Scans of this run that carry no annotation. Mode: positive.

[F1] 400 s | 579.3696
50-100%: 579.370. 15-50%: 578.358.

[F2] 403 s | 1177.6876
50-100%: 1177.687. 15-50%: 551.303, 591.330, 609.342, 649.377. 0-15%: 62.065, 69.948, 96.037, 130.902, 149.140, 296.738, 326.740, 418.045, 428.469, 493.260, 533.290, 552.303, 577.940, 592.330, 610.344, 650.373, 667.380, 668.383, 725.428, 763.993, 884.516.

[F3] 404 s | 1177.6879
50-100%: 1177.687. 15-50%: 551.301, 591.334, 609.343, 610.344, 649.370, 667.386. 0-15%: 60.887, 67.960, 92.127, 101.895, 134.067, 143.019, 165.089, 185.170, 241.818, 247.991, 276.858, 381.386, 447.263, 530.149, 533.295, 552.306, 592.339, 594.722, 650.369, 668.388, 1103.083, 1174.982.

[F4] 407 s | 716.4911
50-100%: 473.308, 716.491. 15-50%: 474.311.

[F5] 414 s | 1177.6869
50-100%: 1177.684. 15-50%: 551.300, 609.346, 667.385. 0-15%: 131.172, 361.673, 493.260, 533.287, 552.304, 591.332, 592.332, 610.340, 649.371, 668.381, 725.422.

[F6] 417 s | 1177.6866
50-100%: 609.341, 1177.684. 15-50%: 533.289, 551.302, 591.334, 649.369, 667.386, 725.423. 0-15%: 66.084, 92.005, 120.017, 280.332, 318.941, 329.969, 346.728, 381.818, 384.741, 493.260, 552.303, 610.345, 616.929, 668.384, 787.790, 825.450, 845.783, 1045.718, 1082.358, 1104.609, 1125.485.

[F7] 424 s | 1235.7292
50-100%: 1235.726. 15-50%: 551.306, 609.341, 610.342, 649.368, 667.383. 0-15%: 123.874, 145.126, 158.860, 242.003, 269.049, 381.806, 389.837, 493.250, 552.305, 587.365, 591.329, 641.056, 668.380, 691.674, 707.402, 725.416, 1153.645.

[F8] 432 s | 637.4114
50-100%: 637.410. 0-15%: 636.398, 637.541.

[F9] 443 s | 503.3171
50-100%: 503.317.

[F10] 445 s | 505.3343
50-100%: 505.332. 15-50%: 504.321.

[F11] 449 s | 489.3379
50-100%: 489.339. 0-15%: 55.012, 82.866, 99.044, 99.913, 103.020, 107.085, 109.101, 111.080, 121.101, 121.952, 123.080, 123.117, 128.002, 135.070, 135.080, 135.116, 137.060, 142.158, 151.075, 161.132, 163.112, 177.092, 192.950, 228.089, 289.840, 360.272, 369.398, 381.145, 407.251, 453.251.

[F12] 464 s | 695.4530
50-100%: 695.452. 0-15%: 694.440.

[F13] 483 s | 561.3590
50-100%: 561.359. 0-15%: 214.253.

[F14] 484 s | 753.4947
50-100%: 753.494.

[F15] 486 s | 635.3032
50-100%: 635.296. 0-15%: 89.059, 103.039, 133.085, 175.095, 515.350, 563.333.

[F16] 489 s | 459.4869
50-100%: 230.247. 0-15%: 51.037, 441.274.

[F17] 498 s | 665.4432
50-100%: 665.443. 0-15%: 664.424, 665.582.

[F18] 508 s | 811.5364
50-100%: 811.535.

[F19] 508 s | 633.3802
50-100%: 633.380. 15-50%: 561.359. 0-15%: 227.088, 285.130, 343.172, 401.214, 562.362.

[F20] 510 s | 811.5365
50-100%: 811.536.

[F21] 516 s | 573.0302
50-100%: 125.000, 169.026. 15-50%: 267.003. 0-15%: 80.047, 81.898, 89.060, 93.861, 109.929, 127.126, 133.086, 143.010, 148.088, 158.928, 175.011, 191.109, 201.008, 203.005, 205.774, 207.266, 245.034, 276.279, 311.919, 320.002, 320.037, 325.060, 343.010, 344.676, 345.010, 398.794, 415.780, 453.431, 473.226, 491.311, 540.618.

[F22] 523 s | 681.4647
50-100%: 680.461, 681.464.

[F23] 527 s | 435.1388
50-100%: 225.159, 412.123, 430.134. 15-50%: 98.096, 389.107, 407.118. 0-15%: 95.085, 208.133, 243.046, 257.062, 369.082, 371.094, 394.111, 400.356, 418.367, 435.140.

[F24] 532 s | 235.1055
50-100%: 151.039, 235.106. 15-50%: 111.053. 0-15%: 152.042.

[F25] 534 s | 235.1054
50-100%: 235.106. 15-50%: 111.053, 151.039.

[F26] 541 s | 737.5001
50-100%: 737.500.

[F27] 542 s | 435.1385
50-100%: 83.086, 89.059, 95.085, 97.101, 107.085, 109.100, 121.101, 123.117, 133.086, 135.116, 137.096, 145.101, 147.116, 149.132, 161.132, 163.111, 375.252, 407.116. 15-50%: 81.070, 112.112, 119.085, 133.101, 135.080, 137.132, 149.095, 163.148, 173.132, 177.126, 191.143, 199.111, 199.148, 210.147, 219.137, 371.291, 399.284, 417.248.

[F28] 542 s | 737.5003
50-100%: 737.500.

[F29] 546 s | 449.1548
50-100%: 421.133, 426.139, 444.149. 15-50%: 403.122. 0-15%: 70.065, 81.069, 89.059, 95.085, 97.100, 107.085, 109.101, 111.116, 119.085, 121.100, 123.116, 128.070, 133.085, 133.100, 135.116, 145.100, 147.115, 149.095, 149.132, 163.147, 200.200, 205.120, 243.046, 257.063, 271.077, 365.085, 383.097, 385.114, 408.126, 413.249, 431.309, 449.157.

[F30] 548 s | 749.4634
50-100%: 749.464. 15-50%: 677.443. 0-15%: 51.025, 82.071, 89.060, 129.059, 133.086, 142.942, 182.888, 262.732, 266.145, 329.833, 342.666, 343.174, 357.147, 439.913, 636.309, 678.447, 693.513.

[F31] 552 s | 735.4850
50-100%: 735.484. 0-15%: 60.018, 72.078, 82.954, 91.107, 92.028, 116.110, 118.841, 123.055, 142.125, 147.944, 152.024, 182.843, 232.919, 239.736, 297.220, 305.378, 317.354, 353.834, 388.818, 388.865, 412.311, 457.389, 516.142, 538.696, 617.458.

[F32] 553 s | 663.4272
50-100%: 663.427.

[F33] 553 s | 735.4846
50-100%: 735.484. 0-15%: 331.241.

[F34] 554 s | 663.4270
50-100%: 663.427.

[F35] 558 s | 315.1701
50-100%: 170.085, 315.170. 15-50%: 154.108. 0-15%: 114.961, 153.102, 155.112, 171.089, 181.086, 186.164.

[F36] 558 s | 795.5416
50-100%: 795.541. 0-15%: 795.669, 795.723.

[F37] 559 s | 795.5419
50-100%: 795.541.

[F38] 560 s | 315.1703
50-100%: 154.108, 170.085, 315.170. 0-15%: 114.961, 115.967, 116.973, 153.102, 181.086, 186.164, 283.113.

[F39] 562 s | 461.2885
50-100%: 81.070, 95.085, 109.101, 121.101, 123.116, 133.101, 135.116, 145.101, 147.117, 151.111, 159.116, 205.121, 327.230. 15-50%: 83.085, 93.069, 107.085, 119.085, 137.095, 137.132, 139.111, 147.079, 149.132, 157.100, 161.131, 163.111, 163.147, 165.090, 175.148, 187.147, 189.162, 191.178, 193.121, 309.219, 355.224, 443.260, 443.307.

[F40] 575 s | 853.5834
50-100%: 853.582. 0-15%: 853.720, 853.786.

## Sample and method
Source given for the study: environmental samples
Instrument: LTQ Orbitrap Elite
Latitude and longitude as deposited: 32.63 N, 117.14 W
Setting: coastal air
Method: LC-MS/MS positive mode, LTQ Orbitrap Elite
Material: aerosol
Data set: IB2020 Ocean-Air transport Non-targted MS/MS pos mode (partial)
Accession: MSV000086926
